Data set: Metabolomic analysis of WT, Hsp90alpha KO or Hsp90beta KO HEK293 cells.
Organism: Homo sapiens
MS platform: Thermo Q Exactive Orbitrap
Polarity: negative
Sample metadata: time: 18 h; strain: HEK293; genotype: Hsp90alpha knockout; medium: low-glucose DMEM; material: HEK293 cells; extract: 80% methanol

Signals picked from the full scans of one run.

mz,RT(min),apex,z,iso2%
89.996,19.96,6.7e4,-,-
118.015,19.96,6.5e4,-,-
98.036,19.96,6.4e4,-,-
115.015,19.96,6.3e4,-,-
107.013,19.96,6.3e4,-,-
101.036,19.96,6.1e4,-,-
100.999,19.96,5.9e4,-,-
109.004,19.96,5.8e4,-,-
87.020,19.96,5.6e4,-,-
72.009,19.96,5.5e4,-,-
79.030,19.96,5.4e4,-,-
73.029,19.96,4.7e4,-,-
100.040,19.96,3.8e4,-,-
96.033,19.96,3.5e4,-,-
83.001,19.96,3.4e4,-,-
133.014,19.98,3.8e5,-,-
88.988,19.98,1.5e5,-,-
112.004,19.98,9.9e4,1,-
73.017,19.98,6.8e4,-,-
179.034,19.98,6.8e4,-,-
149.009,19.98,6.2e4,-,-
244.049,19.98,4.9e4,-,-
128.961,19.98,4.6e4,-,-
168.989,20.00,1.0e5,-,-
230.986,20.00,4.8e4,-,-
169.025,20.02,3.3e4,-,-
134.036,20.04,3.7e5,1,-
136.052,20.04,3.3e5,1,-
125.036,20.04,3.3e5,-,-
137.036,20.04,2.7e5,-,-
141.017,20.04,2.6e5,-,-
109.041,20.04,2.4e5,-,-
138.020,20.04,2.3e5,1,-
148.052,20.04,2.3e5,1,-
139.051,20.04,2.0e5,1,4
155.046,20.04,2.0e5,1,-
152.047,20.04,1.9e5,-,-
140.047,20.04,1.8e5,1,21
138.031,20.04,1.6e5,1,-
126.031,20.04,1.5e5,-,-
127.051,20.04,1.5e5,-,-
217.003,20.04,1.5e5,-,-
130.041,20.04,1.5e5,-,-
141.031,20.04,1.4e5,1,-
145.052,20.04,1.4e5,-,-
164.047,20.04,1.3e5,1,4
169.062,20.04,1.3e5,1,23
132.030,20.04,1.3e5,-,-
135.020,20.04,1.1e5,-,-
153.031,20.04,1.1e5,-,-
149.047,20.04,1.1e5,-,-
150.031,20.04,1.1e5,-,-
132.057,20.04,1.0e5,-,-
166.062,20.04,1.0e5,-,-
163.063,20.04,9.8e4,-,-
154.062,20.04,9.6e4,-,-
161.047,20.04,9.2e4,-,-
150.067,20.04,9.2e4,-,-
126.020,20.04,9.2e4,-,-
119.025,20.04,9.1e4,-,-
147.031,20.04,9.1e4,-,-
133.052,20.04,8.7e4,-,-
146.036,20.04,8.7e4,-,-
175.062,20.04,8.5e4,-,-
129.031,20.04,8.5e4,-,-
180.041,20.04,8.4e4,-,-
135.031,20.04,8.4e4,-,-
143.046,20.04,8.0e4,-,-
151.051,20.04,7.8e4,-,-
120.057,20.04,7.7e4,-,-
178.062,20.04,7.3e4,-,-
194.946,20.04,7.1e4,-,-
167.046,20.04,6.8e4,-,-
179.057,20.04,6.5e4,-,-
138.067,20.04,6.4e4,-,-
193.073,20.04,6.2e4,-,-
255.233,20.04,6.1e4,1,-
157.052,20.04,6.1e4,1,-
144.030,20.04,6.0e4,-,-
156.042,20.04,5.8e4,-,-
139.015,20.04,5.7e4,-,-
182.057,20.04,5.6e4,-,-
130.051,20.04,5.6e4,-,-
168.041,20.04,5.5e4,-,-
171.041,20.04,5.5e4,-,-
162.067,20.04,5.5e4,-,-
191.058,20.04,5.5e4,-,-
156.030,20.04,5.3e4,-,-
136.015,20.04,5.3e4,-,-
140.035,20.04,5.3e4,-,-
160.052,20.04,5.0e4,-,-
123.056,20.04,4.9e4,-,-
173.047,20.04,4.8e4,-,-
130.015,20.04,4.8e4,-,-
194.057,20.04,4.7e4,-,-
165.042,20.04,4.7e4,-,-
166.026,20.04,4.7e4,-,-
170.057,20.04,4.6e4,-,-
130.087,20.04,4.4e4,-,-
205.073,20.04,4.3e4,-,-
159.068,20.04,4.3e4,-,-
149.036,20.04,4.2e4,-,-
177.078,20.04,4.2e4,-,-
176.936,20.04,4.2e4,-,-
133.041,20.04,4.2e4,-,-
187.063,20.04,4.0e4,-,-
162.031,20.04,4.0e4,-,-
215.010,20.04,4.0e4,-,-
147.068,20.04,3.9e4,-,-
208.073,20.04,3.8e4,-,-
137.047,20.04,3.7e4,-,-
176.047,20.04,3.6e4,-,-
189.078,20.04,3.6e4,-,-
174.947,20.04,3.6e4,-,-
138.043,20.04,3.6e4,-,-
201.026,20.04,3.5e4,-,-
154.026,20.04,3.5e4,-,-
183.041,20.04,3.4e4,-,-
142.026,20.04,3.4e4,-,-
157.025,20.04,3.4e4,-,-
131.046,20.04,3.4e4,-,-
180.078,20.04,3.4e4,-,-
135.056,20.04,3.2e4,-,-
185.057,20.04,3.2e4,-,-
127.015,20.07,1.1e5,-,-
118.005,20.07,9.3e4,-,-
92.025,20.07,9.2e4,-,-
132.020,20.07,8.2e4,-,-
141.021,20.07,5.6e4,-,-
143.037,20.07,4.8e4,-,-
283.264,20.07,4.4e4,-,-
165.030,20.07,3.9e4,-,-
154.015,20.07,3.7e4,-,-
145.016,20.07,3.2e4,-,-
100.999,20.11,1.1e5,-,-
113.036,20.13,3.4e5,1,13
97.041,20.13,3.3e5,-,-
131.036,20.13,3.2e5,1,-
120.020,20.13,2.7e5,-,-
95.025,20.13,2.7e5,-,-
90.010,20.13,2.7e5,-,-
116.025,20.13,2.5e5,1,-
99.020,20.13,2.5e5,-,-
124.052,20.13,2.4e5,-,-
107.025,20.13,2.4e5,-,-
122.036,20.13,2.3e5,-,-
108.020,20.13,2.3e5,-,-
84.009,20.13,2.3e5,-,-
116.035,20.13,2.2e5,-,-
96.970,20.13,2.2e5,-,-
91.030,20.13,2.2e5,-,-
102.020,20.13,2.1e5,-,-
86.025,20.13,1.8e5,-,-
110.036,20.13,1.7e5,-,-
96.009,20.13,1.6e5,-,-
118.041,20.13,1.5e5,-,-
74.025,20.13,1.4e5,-,-
124.015,20.13,1.3e5,-,-
123.020,20.13,1.2e5,-,-
82.030,20.13,1.2e5,-,-
115.051,20.13,1.1e5,-,-
112.999,20.13,1.1e5,-,-
121.041,20.13,1.0e5,-,-
112.040,20.13,9.2e4,-,-
87.009,20.13,9.0e4,-,-
110.025,20.13,8.4e4,-,-
100.004,20.13,7.5e4,-,-
103.004,20.13,6.8e4,-,-
121.028,20.13,6.6e4,-,-
177.041,20.13,5.0e4,-,-
119.049,20.13,4.7e4,-,-
130.029,20.13,4.6e4,-,-
144.044,20.13,4.5e4,-,-
112.015,20.13,4.3e4,-,-
129.056,20.13,4.0e4,-,-
157.062,20.13,3.8e4,-,-
112.052,20.13,3.6e4,-,-
118.051,20.13,3.5e4,-,-
129.039,20.13,3.2e4,-,-
170.047,20.13,3.2e4,-,-
142.016,20.13,3.2e4,-,-
94.030,20.13,3.1e4,-,-
